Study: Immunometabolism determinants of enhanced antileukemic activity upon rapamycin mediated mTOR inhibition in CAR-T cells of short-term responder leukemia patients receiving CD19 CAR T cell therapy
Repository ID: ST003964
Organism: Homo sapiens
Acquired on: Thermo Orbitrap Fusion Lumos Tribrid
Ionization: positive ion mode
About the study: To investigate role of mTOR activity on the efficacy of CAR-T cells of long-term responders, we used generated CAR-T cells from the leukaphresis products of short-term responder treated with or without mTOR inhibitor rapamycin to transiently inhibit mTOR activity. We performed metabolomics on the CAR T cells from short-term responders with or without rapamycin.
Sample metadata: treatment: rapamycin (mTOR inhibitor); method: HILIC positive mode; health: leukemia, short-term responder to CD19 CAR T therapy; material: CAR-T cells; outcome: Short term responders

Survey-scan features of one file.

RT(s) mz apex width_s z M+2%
3 118.086 1.2e6 1 - -
3 204.918 1.0e6 2 - -
3 262.832 8.9e5 1 - -
3 596.916 6.9e5 1 - -
3 107.967 4.1e5 1 - -
3 329.005 4.0e5 2 - -
3 149.023 3.7e5 1 - -
3 118.123 3.6e5 7 - -
3 327.008 3.6e5 3 - -
3 250.988 3.3e5 1 - -
3 89.035 2.8e5 2 - -
3 419.315 2.4e5 1 - -
3 114.066 2.2e5 1 - -
3 131.118 2.0e5 4 - -
3 137.046 1.8e5 3 - -
3 86.096 1.5e5 28 - -
3 371.315 1.4e5 4 - -
3 98.975 1.3e5 7 - -
3 104.107 1.1e5 4 - -
4 271.014 8.3e5 52 1 -
4 100.076 7.3e5 1 - -
4 228.196 5.4e5 55 1 -
4 102.091 5.2e5 6 - -
4 223.064 5.1e5 8 - -
4 228.232 4.1e5 6 - -
4 276.196 4.0e5 8 - -
4 126.022 3.2e5 3 - -
4 297.083 3.1e5 6 - -
4 310.235 2.8e5 4 - -
4 173.079 2.6e5 7 - -
4 266.173 2.5e5 3 - -
4 333.168 2.4e5 4 - -
4 336.326 2.3e5 54 - -
4 158.154 2.2e5 11 - -
4 153.063 2.0e5 3 - -
4 685.435 1.9e5 5 - -
4 159.970 1.9e5 13 - -
4 81.070 1.7e5 4 - -
4 256.264 1.7e5 11 - -
4 295.190 1.6e5 7 - -
4 366.373 1.6e5 6 - -
4 267.121 1.5e5 4 - -
4 84.044 1.5e5 3 - -
4 273.168 1.4e5 4 - -
4 185.115 1.4e5 3 - -
4 74.060 1.3e5 12 - -
4 198.185 1.3e5 25 - -
4 393.298 1.2e5 4 - -
4 391.284 1.2e5 3 - -
4 155.107 1.2e5 13 - -
4 311.147 1.2e5 10 - -
4 211.133 1.1e5 15 - -
4 100.039 1.1e5 4 - -
4 311.185 5.4e5 7 - -
4 163.133 3.5e5 4 - -
4 114.091 2.8e5 56 - -
4 333.973 2.3e5 4 - -
4 329.157 1.6e5 12 - -
4 496.421 1.3e5 4 - -
4 337.105 1.3e5 6 - -
5 92.037 4.4e5 52 - -
5 207.124 4.2e5 56 - -
5 101.060 1.3e5 55 - -
5 334.186 1.2e5 12 - -
5 258.978 1.2e5 11 - -
6 200.997 9.1e5 18 - -
6 100.076 7.6e5 9 - -
6 281.994 4.9e5 13 1 -
6 226.180 3.5e5 55 - -
6 157.975 3.5e5 16 - -
6 300.989 2.5e5 20 - -
6 348.070 1.9e5 13 - -
6 240.967 1.2e5 9 - -
6 158.012 4.7e5 10 - -
6 396.979 2.2e5 11 - -
6 148.060 2.1e5 13 - -
6 708.511 1.8e5 8 1 -
6 142.035 1.7e5 10 - -
6 184.073 1.4e5 13 - -
6 142.948 1.2e5 9 - -
6 378.212 1.1e5 53 - -
6 373.963 1.1e5 12 - -
7 103.131 6.8e5 5 - -
7 311.968 2.0e5 12 - -
7 88.076 2.0e5 53 - -
7 130.086 1.6e5 55 - -
7 175.119 1.6e5 14 - -
7 81.045 6.0e5 7 - -
7 183.062 2.9e5 15 - -
7 154.977 1.7e5 10 - -
7 154.005 1.5e5 9 - -
7 141.983 1.4e5 18 - -
8 165.051 5.2e5 15 - -
8 139.988 3.3e5 18 - -
8 200.023 2.7e5 13 - -
8 202.994 2.1e5 9 - -
8 196.004 1.5e5 11 - -
8 468.389 1.7e5 54 - -
8 204.995 1.2e5 12 - -
9 130.159 1.1e6 7 - -
9 98.984 5.1e5 15 - -
9 355.952 1.6e5 11 - -
9 163.968 1.2e5 26 - -
10 280.954 1.1e5 15 - -
10 123.055 1.5e5 55 - -
10 182.032 1.5e5 13 - -
10 127.087 1.3e5 13 - -
11 209.154 1.7e5 55 - -
11 186.995 1.6e5 6 - -
11 179.107 1.3e5 54 - -
11 178.123 1.2e5 55 - -
11 165.983 2.7e5 26 - -
14 100.076 7.4e5 4 - -
14 432.280 1.2e5 15 - -
14 232.998 3.0e5 55 - -
14 300.202 1.8e5 55 - -
14 112.051 1.4e5 15 - -
14 172.133 1.2e5 12 - -
16 103.955 1.1e6 14 - -
16 121.966 9.5e5 11 - -
16 81.045 6.8e5 5 - -
16 164.007 1.3e5 50 - -
16 123.100 4.1e5 32 - -
18 103.131 7.7e5 7 - -
19 121.966 1.3e6 4 - -
19 185.959 3.9e5 42 - -
19 181.033 2.2e5 2 - -
20 392.228 1.1e5 54 - -
20 130.159 1.3e6 17 - -
21 199.180 1.6e5 23 - -
21 212.165 1.4e5 55 - -
21 121.966 8.6e5 4 - -
22 100.076 6.6e5 4 - -
23 81.045 6.9e5 5 - -
23 125.071 3.6e5 55 - -
23 290.269 1.8e5 55 - -
23 272.150 1.6e5 55 - -
23 103.131 8.2e5 5 - -
23 210.009 4.0e5 53 - -
23 102.131 1.5e5 11 - -
24 95.060 3.9e5 50 - -
24 128.107 1.7e5 55 - -
24 289.257 4.1e5 54 - -
25 100.076 7.6e5 6 - -
25 89.060 1.2e5 44 - -
25 227.128 1.1e5 45 - -
26 121.966 9.4e5 2 - -
26 144.975 2.2e5 17 - -
26 218.154 1.2e5 54 - -
28 105.954 5.7e5 23 - -
28 162.009 3.1e5 43 - -
28 266.925 2.4e5 32 - -
29 103.131 9.3e5 6 - -
29 97.040 1.8e5 54 - -
29 81.045 7.6e5 7 - -
29 139.123 6.3e5 27 - -
29 230.004 2.2e5 5 - -
29 193.006 1.5e5 47 - -
29 153.139 1.1e5 39 - -
30 230.140 3.5e5 61 - -
30 100.076 6.6e5 5 - -
30 526.431 1.3e5 45 - -
30 354.337 1.2e5 31 - -
30 167.999 1.2e5 50 - -
31 109.065 1.4e5 55 - -
31 165.091 1.3e5 34 - -
31 195.138 1.2e5 54 - -
32 247.094 8.0e5 53 - -
32 352.321 2.3e5 55 - -
32 336.202 1.5e5 20 - -
32 432.238 1.4e5 15 - -
32 268.923 2.3e5 9 - -
33 121.966 1.1e6 5 - -
34 139.123 6.7e5 9 - -
34 130.159 1.4e6 11 - -
34 103.955 1.2e6 38 - -
34 145.979 3.0e5 44 - -
34 139.075 1.5e5 55 - -
34 111.055 1.4e5 53 - -
34 212.991 1.4e5 52 - -
34 274.165 1.3e5 5 - -
34 147.977 1.3e5 47 - -
35 156.138 1.6e5 56 - -
35 258.206 1.4e5 55 - -
35 152.047 1.3e5 33 - -
35 416.215 1.2e5 37 - -
36 279.093 2.5e5 64 - -
36 116.107 2.4e5 55 - -
36 220.170 1.5e5 55 - -
37 121.966 1.1e6 5 - -
37 113.060 1.2e5 37 - -
37 103.131 9.3e5 9 - -
37 208.999 2.2e5 50 - -
39 100.076 6.5e5 5 - -
39 213.113 1.8e5 55 - -
39 144.992 1.4e5 11 - -
40 148.097 6.5e5 55 - -
40 254.018 3.0e5 52 - -
40 130.159 1.4e6 6 - -
40 102.131 1.5e5 5 - -
